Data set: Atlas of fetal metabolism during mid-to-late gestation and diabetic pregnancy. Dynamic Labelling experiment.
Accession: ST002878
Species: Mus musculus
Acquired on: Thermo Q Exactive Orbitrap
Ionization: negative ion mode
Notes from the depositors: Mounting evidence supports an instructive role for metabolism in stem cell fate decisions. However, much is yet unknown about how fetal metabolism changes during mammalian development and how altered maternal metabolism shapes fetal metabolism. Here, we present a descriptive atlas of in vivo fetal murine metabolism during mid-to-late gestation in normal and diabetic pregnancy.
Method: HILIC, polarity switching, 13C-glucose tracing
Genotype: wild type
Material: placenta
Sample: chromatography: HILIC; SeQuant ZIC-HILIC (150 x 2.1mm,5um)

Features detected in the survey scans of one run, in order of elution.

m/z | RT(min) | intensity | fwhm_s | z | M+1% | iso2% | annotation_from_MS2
151.025 | 5.47 | 5.9e6 | 17 | 1 | 5 | 5 |
243.061 | 5.47 | 1.7e6 | 17 | 1 | 9 | 2 |
116.070 | 5.53 | 6.8e6 | 10 | 1 | 6 | - |
173.055 | 5.53 | 3.0e5 | 17 | - | - | - |
152.994 | 5.58 | 7.9e5 | 14 | - | - | - |
105.018 | 5.80 | 4.1e5 | 13 | - | - | - |
179.055 | 5.80 | 2.6e5 | 20 | - | - | - |
114.055 | 5.86 | 5.3e6 | 16 | 1 | 5 | - |
282.084 | 5.86 | 1.5e6 | 16 | 1 | 10 | - |
151.060 | 5.86 | 3.3e5 | 16 | - | - | - |
226.995 | 5.92 | 4.8e5 | 29 | 1 | 7 | 36 |
254.033 | 5.92 | 4.7e5 | 16 | 1 | 12 | - |
187.108 | 5.92 | 2.7e5 | 16 | - | - | - |
300.039 | 5.97 | 1.1e6 | 40 | 1 | 9 | 4 |
212.022 | 5.97 | 7.2e5 | 13 | - | - | - |
202.047 | 5.97 | 5.6e5 | 16 | - | - | - |
170.996 | 5.97 | 5.0e5 | 66 | - | - | - |
196.027 | 5.97 | 2.7e5 | 32 | - | - | - |
180.065 | 6.02 | 5.8e6 | 16 | 1 | 10 | - |
94.979 | 6.02 | 1.9e6 | 57 | - | - | - |
226.038 | 6.02 | 7.2e5 | 20 | 1 | 6 | 4 |
383.121 | 6.02 | 7.1e5 | 9 | - | - | - | Tyrosine, C9H11NO3 [2M+Na-2H]-
391.153 | 6.02 | 6.4e5 | 16 | 1 | 16 | - |
270.065 | 6.02 | 6.3e5 | 16 | 1 | 8 | - |
166.017 | 6.02 | 4.4e5 | 20 | - | - | - |
88.039 | 6.02 | 3.7e5 | 16 | - | - | - |
784.148 | 6.02 | 3.4e5 | 16 | 1 | 32 | - |
354.031 | 6.02 | 3.2e5 | 13 | - | - | - |
101.023 | 6.07 | 1.1e6 | 10 | - | - | - |
341.171 | 6.07 | 4.3e5 | 13 | - | - | - |
141.066 | 6.13 | 2.7e5 | 12 | - | - | - |
225.037 | 6.18 | 4.0e5 | 18 | - | - | - |
83.012 | 6.18 | 3.7e5 | 9 | 1 | 5 | - |
101.023 | 6.23 | 1.2e7 | 15 | 1 | 4 | 1 |
222.097 | 6.23 | 4.1e6 | 15 | 1 | 8 | 1 |
262.129 | 6.23 | 2.9e6 | 15 | 1 | 12 | 1 |
169.097 | 6.23 | 2.1e6 | 18 | 1 | 8 | - |
146.081 | 6.23 | 1.0e6 | 18 | 1 | 6 | - |
73.028 | 6.23 | 9.7e5 | 15 | 1 | 3 | - |
544.307 | 6.23 | 8.1e5 | 15 | 1 | 25 | 5 |
160.097 | 6.23 | 7.9e5 | 15 | 1 | 6 | - |
584.338 | 6.23 | 3.6e5 | 12 | 1 | 28 | - |
71.012 | 6.23 | 3.5e5 | 15 | - | - | - |
423.234 | 6.23 | 3.1e5 | 18 | 1 | 20 | - |
283.029 | 6.23 | 2.8e5 | 15 | - | - | - |
705.412 | 6.23 | 2.6e5 | 12 | 1 | 33 | - |
158.117 | 6.28 | 3.0e6 | 15 | 1 | 7 | - |
173.008 | 6.28 | 2.8e6 | 18 | 1 | 6 | 1 |
164.037 | 6.28 | 1.6e6 | 12 | - | - | - |
111.019 | 6.28 | 1.2e6 | 15 | 1 | 4 | 6 |
287.051 | 6.28 | 1.1e6 | 15 | 1 | 10 | - |
99.044 | 6.28 | 7.5e5 | 15 | 1 | 5 | - |
542.328 | 6.28 | 3.3e5 | 15 | 1 | 29 | - |
103.002 | 6.28 | 3.3e5 | 15 | - | - | - |
163.023 | 6.28 | 3.3e5 | 15 | - | - | - |
220.118 | 6.28 | 2.9e5 | 12 | - | - | - |
173.092 | 6.33 | 3.6e6 | 12 | 1 | 7 | - |
142.997 | 6.33 | 1.2e6 | 34 | 1 | 6 | - |
80.915 | 6.33 | 4.0e5 | 12 | - | - | - |
78.917 | 6.33 | 3.3e5 | 15 | - | - | - |
144.102 | 6.33 | 2.9e5 | 15 | - | - | - |
196.073 | 6.38 | 3.5e5 | 12 | - | - | - |
279.052 | 6.43 | 3.0e6 | 9 | - | - | - |
278.056 | 6.43 | 7.7e5 | 9 | - | - | - |
102.055 | 6.43 | 3.4e5 | 15 | - | - | - |
135.028 | 6.48 | 2.6e7 | 12 | 1 | 4 | 1 |
167.020 | 6.48 | 2.4e7 | 16 | 1 | 5 | - |
197.807 | 6.48 | 2.4e6 | 12 | - | - | - |
195.810 | 6.48 | 1.9e6 | 12 | - | - | - |
335.049 | 6.48 | 1.7e6 | 9 | - | - | - |
199.804 | 6.48 | 1.1e6 | 12 | - | - | - |
211.000 | 6.48 | 9.4e5 | 16 | - | - | - |
75.007 | 6.48 | 4.4e5 | 12 | - | - | - |
325.094 | 6.48 | 4.0e5 | 12 | - | - | - |
316.980 | 6.48 | 3.1e5 | 16 | - | - | - |
168.017 | 6.48 | 2.9e5 | 16 | - | - | - |
201.801 | 6.48 | 2.7e5 | 16 | - | - | - |
192.987 | 6.48 | 2.7e5 | 12 | - | - | - |
245.042 | 6.53 | 3.9e6 | 13 | 1 | 6 | 3 |
246.056 | 6.53 | 1.1e6 | 16 | 1 | 6 | 37 |
239.003 | 6.53 | 1.1e6 | 16 | - | - | - |
99.007 | 6.53 | 6.9e5 | 16 | 1 | 4 | - |
258.920 | 6.53 | 6.6e5 | 16 | - | - | - |
92.927 | 6.53 | 6.1e5 | 13 | - | - | - |
196.064 | 6.53 | 6.1e5 | 16 | - | - | - |
179.055 | 6.53 | 5.3e5 | 20 | 1 | 6 | - |
276.931 | 6.53 | 4.5e5 | 16 | - | - | - |
94.924 | 6.53 | 4.4e5 | 13 | - | - | - |
134.893 | 6.53 | 4.2e5 | 16 | - | - | - |
330.918 | 6.53 | 3.5e5 | 10 | - | - | - |
117.018 | 6.53 | 2.9e5 | 19 | - | - | - |
238.006 | 6.53 | 2.6e5 | 13 | - | - | - |
96.968 | 6.53 | 2.4e5 | 13 | - | - | - |
149.044 | 6.53 | 2.3e5 | 16 | - | - | - |
226.996 | 6.59 | 4.5e6 | 16 | 1 | 6 | 33 |
157.035 | 6.59 | 3.1e6 | 13 | 1 | 4 | - |
129.018 | 6.59 | 1.8e6 | 30 | 1 | 6 | - |
208.934 | 6.59 | 9.4e5 | 13 | - | - | - |
174.040 | 6.59 | 8.6e5 | 16 | 1 | 7 | - |
165.039 | 6.59 | 8.2e5 | 29 | 1 | 5 | - |
